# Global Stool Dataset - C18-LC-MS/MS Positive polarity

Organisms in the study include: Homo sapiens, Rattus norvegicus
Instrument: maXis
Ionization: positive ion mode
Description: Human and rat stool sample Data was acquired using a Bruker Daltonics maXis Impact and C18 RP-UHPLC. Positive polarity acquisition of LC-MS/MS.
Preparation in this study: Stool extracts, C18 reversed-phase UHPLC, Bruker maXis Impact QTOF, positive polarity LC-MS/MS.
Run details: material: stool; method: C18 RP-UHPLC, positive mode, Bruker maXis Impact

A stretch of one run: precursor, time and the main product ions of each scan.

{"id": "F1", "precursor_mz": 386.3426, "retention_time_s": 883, "mz": [115.113, 141.832, 142.996, 185.011, 191.969, 217.046, 230.155, 252.117, 259.189, 286.164, 287.279, 288.179, 329.155, 343.189, 343.224, 356.293, 371.311, 386.343], "intensity": [11, 11, 11, 10, 14, 14, 11, 10, 10, 10, 15, 11, 11, 11, 10, 14, 11, 100]}

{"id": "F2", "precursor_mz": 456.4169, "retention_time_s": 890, "mz": [116.985, 141.030, 146.067, 189.017, 189.053, 217.055, 246.184, 249.988, 255.096, 293.106, 300.289, 301.147, 302.069, 321.252, 340.202, 413.318, 454.284, 456.420], "intensity": [12, 10, 10, 9, 13, 11, 10, 11, 10, 10, 12, 10, 10, 11, 11, 10, 10, 100]}

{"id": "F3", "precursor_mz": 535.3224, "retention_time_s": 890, "mz": [123.120, 158.967, 220.902, 233.069, 290.807, 315.128, 316.799, 318.788, 319.800, 337.814, 379.785, 381.901, 406.785, 426.800, 453.700, 469.811, 533.328, 535.326], "intensity": [10, 10, 11, 9, 9, 10, 12, 15, 10, 9, 9, 9, 9, 10, 9, 9, 13, 100]}

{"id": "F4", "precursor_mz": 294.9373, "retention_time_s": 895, "mz": [115.964, 116.976, 117.960, 118.956, 119.955, 120.958, 133.974, 167.013, 176.996, 211.945, 229.957, 231.953, 238.096, 247.966, 249.963, 250.001, 267.147, 276.146], "intensity": [100, 11, 89, 21, 36, 11, 18, 12, 11, 16, 19, 20, 11, 21, 14, 13, 11, 12]}

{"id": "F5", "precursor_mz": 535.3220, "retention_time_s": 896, "mz": [147.075, 181.063, 211.101, 229.038, 231.100, 318.791, 330.942, 333.090, 335.816, 336.805, 370.168, 401.260, 408.779, 426.803, 429.286, 516.513, 533.322, 535.323], "intensity": [9, 9, 8, 8, 9, 13, 8, 12, 10, 8, 10, 8, 15, 8, 8, 12, 9, 100]}

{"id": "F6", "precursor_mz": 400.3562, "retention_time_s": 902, "mz": [107.070, 117.000, 123.047, 172.130, 177.007, 186.123, 202.993, 215.018, 215.056, 231.052, 233.077, 237.903, 244.164, 273.142, 284.262, 380.337, 398.340, 400.357], "intensity": [8, 8, 8, 12, 9, 9, 8, 9, 8, 8, 10, 8, 8, 12, 8, 9, 11, 100]}

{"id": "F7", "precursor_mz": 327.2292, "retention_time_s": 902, "mz": [116.974, 158.966, 186.223, 186.988, 192.872, 210.885, 215.889, 220.869, 222.868, 230.874, 233.900, 235.897, 238.878, 243.883, 251.908, 258.776, 325.212, 327.228], "intensity": [10, 9, 12, 8, 10, 10, 20, 20, 13, 9, 18, 17, 8, 14, 9, 9, 43, 100]}

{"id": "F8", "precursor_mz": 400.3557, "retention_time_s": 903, "mz": [141.025, 157.015, 178.050, 191.009, 191.037, 234.089, 247.108, 284.261, 312.676, 343.220, 351.200, 355.186, 375.125, 384.325, 384.364, 397.311, 398.343, 400.358], "intensity": [8, 7, 6, 6, 7, 7, 7, 6, 6, 8, 6, 6, 9, 7, 6, 9, 18, 100]}

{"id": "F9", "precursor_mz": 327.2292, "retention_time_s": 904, "mz": [116.971, 128.961, 192.876, 194.873, 210.885, 216.889, 217.885, 228.896, 230.868, 233.901, 235.895, 238.878, 240.875, 243.883, 256.885, 261.895, 325.214, 327.230], "intensity": [8, 10, 7, 8, 7, 7, 12, 12, 6, 10, 8, 12, 7, 9, 7, 9, 22, 100]}

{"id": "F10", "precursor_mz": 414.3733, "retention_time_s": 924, "mz": [107.964, 142.994, 172.123, 205.055, 260.721, 285.123, 298.284, 312.118, 325.232, 332.282, 341.398, 345.238, 346.252, 347.181, 371.221, 393.486, 399.352, 414.375], "intensity": [7, 6, 7, 6, 8, 6, 6, 6, 6, 7, 8, 9, 7, 7, 6, 7, 8, 100]}

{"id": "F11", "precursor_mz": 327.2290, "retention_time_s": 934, "mz": [158.968, 192.873, 204.859, 210.884, 215.889, 217.884, 220.866, 228.897, 230.863, 233.899, 235.902, 238.877, 240.877, 243.881, 245.880, 247.878, 325.216, 327.229], "intensity": [12, 16, 12, 17, 16, 11, 15, 13, 10, 27, 14, 13, 13, 10, 18, 11, 11, 100]}

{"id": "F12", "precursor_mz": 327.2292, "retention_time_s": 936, "mz": [115.967, 192.871, 194.866, 215.889, 220.869, 221.868, 228.891, 230.871, 230.898, 233.898, 235.895, 237.905, 243.892, 256.887, 261.890, 283.203, 325.209, 327.229], "intensity": [20, 15, 13, 19, 25, 10, 11, 18, 15, 22, 14, 9, 15, 14, 14, 12, 27, 100]}

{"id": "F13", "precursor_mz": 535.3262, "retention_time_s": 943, "mz": [155.076, 170.058, 177.107, 187.030, 210.008, 218.072, 276.966, 281.877, 285.842, 301.154, 303.224, 343.228, 344.003, 354.823, 424.108, 532.354, 533.395, 535.325], "intensity": [14, 11, 10, 11, 11, 10, 13, 10, 10, 12, 10, 10, 10, 13, 10, 10, 14, 100]}

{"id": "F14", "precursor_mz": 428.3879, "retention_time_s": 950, "mz": [142.998, 152.996, 185.040, 199.112, 201.026, 203.024, 214.998, 227.036, 259.083, 266.163, 291.149, 293.212, 381.163, 386.189, 392.209, 413.361, 425.288, 428.387], "intensity": [6, 5, 5, 6, 6, 6, 6, 8, 5, 6, 6, 6, 5, 5, 6, 5, 5, 100]}

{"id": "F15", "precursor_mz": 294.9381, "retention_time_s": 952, "mz": [108.119, 115.964, 117.959, 119.955, 133.973, 135.969, 146.081, 158.965, 161.104, 177.160, 187.109, 213.944, 231.950, 233.950, 238.047, 246.059, 247.967, 269.199], "intensity": [9, 100, 54, 26, 8, 12, 7, 27, 8, 7, 7, 7, 7, 8, 7, 7, 18, 10]}

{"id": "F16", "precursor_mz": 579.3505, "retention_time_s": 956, "mz": [115.964, 184.098, 199.062, 258.958, 272.128, 287.113, 290.041, 327.228, 328.230, 351.241, 367.317, 372.957, 441.212, 492.305, 504.093, 576.398, 577.445, 579.351], "intensity": [9, 12, 11, 9, 9, 12, 10, 10, 15, 9, 10, 13, 9, 12, 14, 11, 9, 100]}

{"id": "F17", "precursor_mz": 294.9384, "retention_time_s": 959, "mz": [115.964, 117.958, 118.965, 119.956, 120.961, 125.959, 133.974, 158.968, 172.086, 193.078, 225.123, 229.955, 231.955, 244.046, 247.965, 270.876, 293.190, 293.252], "intensity": [95, 100, 11, 28, 12, 17, 21, 19, 13, 15, 12, 25, 11, 14, 47, 12, 12, 12]}

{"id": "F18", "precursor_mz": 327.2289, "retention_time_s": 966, "mz": [96.093, 117.958, 123.873, 158.931, 158.963, 186.219, 195.079, 202.867, 215.894, 221.870, 230.863, 235.900, 238.875, 240.892, 243.885, 271.213, 325.213, 327.229], "intensity": [5, 5, 5, 5, 12, 9, 5, 9, 6, 6, 7, 5, 5, 5, 7, 5, 22, 100]}

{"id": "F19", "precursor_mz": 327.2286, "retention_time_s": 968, "mz": [124.961, 142.984, 143.077, 149.902, 183.007, 186.221, 201.848, 222.856, 228.899, 245.907, 246.159, 262.743, 270.164, 284.167, 287.187, 302.079, 325.212, 327.229], "intensity": [7, 6, 6, 8, 7, 13, 7, 14, 8, 10, 8, 8, 7, 7, 7, 8, 11, 100]}

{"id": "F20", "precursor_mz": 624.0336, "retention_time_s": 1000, "mz": [393.969, 415.970, 475.993, 477.986, 540.006, 558.016, 622.029], "intensity": [4, 5, 4, 5, 13, 5, 100]}

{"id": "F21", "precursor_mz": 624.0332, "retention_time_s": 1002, "mz": [393.971, 455.985, 475.991, 477.989, 540.005, 558.016, 622.029], "intensity": [3, 3, 4, 5, 15, 5, 100]}
